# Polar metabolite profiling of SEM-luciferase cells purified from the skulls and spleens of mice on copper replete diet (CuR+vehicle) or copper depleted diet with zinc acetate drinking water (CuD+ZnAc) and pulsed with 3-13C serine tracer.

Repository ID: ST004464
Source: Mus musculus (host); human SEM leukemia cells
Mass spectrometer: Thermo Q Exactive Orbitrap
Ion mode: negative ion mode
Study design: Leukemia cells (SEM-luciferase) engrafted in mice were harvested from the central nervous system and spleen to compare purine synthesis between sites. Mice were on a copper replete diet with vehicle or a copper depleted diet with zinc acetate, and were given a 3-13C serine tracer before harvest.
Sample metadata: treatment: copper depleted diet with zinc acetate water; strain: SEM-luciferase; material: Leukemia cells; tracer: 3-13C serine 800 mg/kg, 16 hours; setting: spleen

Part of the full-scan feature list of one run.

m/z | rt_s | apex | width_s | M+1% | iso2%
230.011 | 90 | 1.4e5 | 65 | - | -
199.098 | 90 | 1.4e5 | 50 | - | -
120.999 | 90 | 1.1e5 | 40 | - | -
108.022 | 90 | 9.1e4 | 23 | - | -
178.934 | 90 | 8.6e4 | 84 | - | -
94.030 | 90 | 7.8e4 | 8 | - | -
184.062 | 90 | 7.7e4 | 15 | - | -
141.938 | 90 | 7.4e4 | 7 | - | -
287.224 | 90 | 7.3e4 | 50 | - | -
114.936 | 92 | 2.9e5 | 8 | - | -
157.052 | 92 | 1.8e5 | 12 | - | -
173.082 | 92 | 1.6e5 | 49 | - | -
312.173 | 93 | 3.0e6 | 139 | - | -
340.205 | 93 | 2.1e6 | 140 | 13 | -
107.037 | 93 | 5.2e5 | 6 | - | -
121.052 | 93 | 3.6e5 | 8 | - | -
134.036 | 93 | 2.4e5 | 7 | - | -
154.948 | 93 | 2.3e5 | 7 | - | -
162.068 | 93 | 1.7e5 | 11 | - | -
130.041 | 93 | 1.7e5 | 7 | - | -
194.940 | 93 | 1.4e5 | 7 | - | -
325.205 | 93 | 1.3e5 | 46 | - | -
297.171 | 93 | 1.1e5 | 36 | - | -
395.153 | 93 | 1.0e5 | 76 | - | -
197.083 | 93 | 9.6e4 | 15 | - | -
366.303 | 93 | 9.2e4 | 49 | - | -
213.114 | 93 | 8.4e4 | 76 | - | -
311.188 | 93 | 8.2e4 | 26 | - | -
196.062 | 93 | 8.0e4 | 43 | - | -
223.135 | 94 | 7.8e4 | 33 | - | -
213.982 | 97 | 2.7e5 | 105 | - | -
297.884 | 97 | 1.8e5 | 71 | - | -
183.000 | 97 | 1.6e5 | 69 | - | -
80.965 | 99 | 2.2e6 | 105 | - | -
226.997 | 99 | 2.8e5 | 10 | - | -
311.151 | 99 | 1.3e5 | 69 | - | -
797.539 | 100 | 4.8e5 | 14 | 54 | -
771.524 | 100 | 3.9e5 | 8 | - | -
769.509 | 100 | 3.6e5 | 10 | 68 | -
461.250 | 100 | 3.3e5 | 9 | - | -
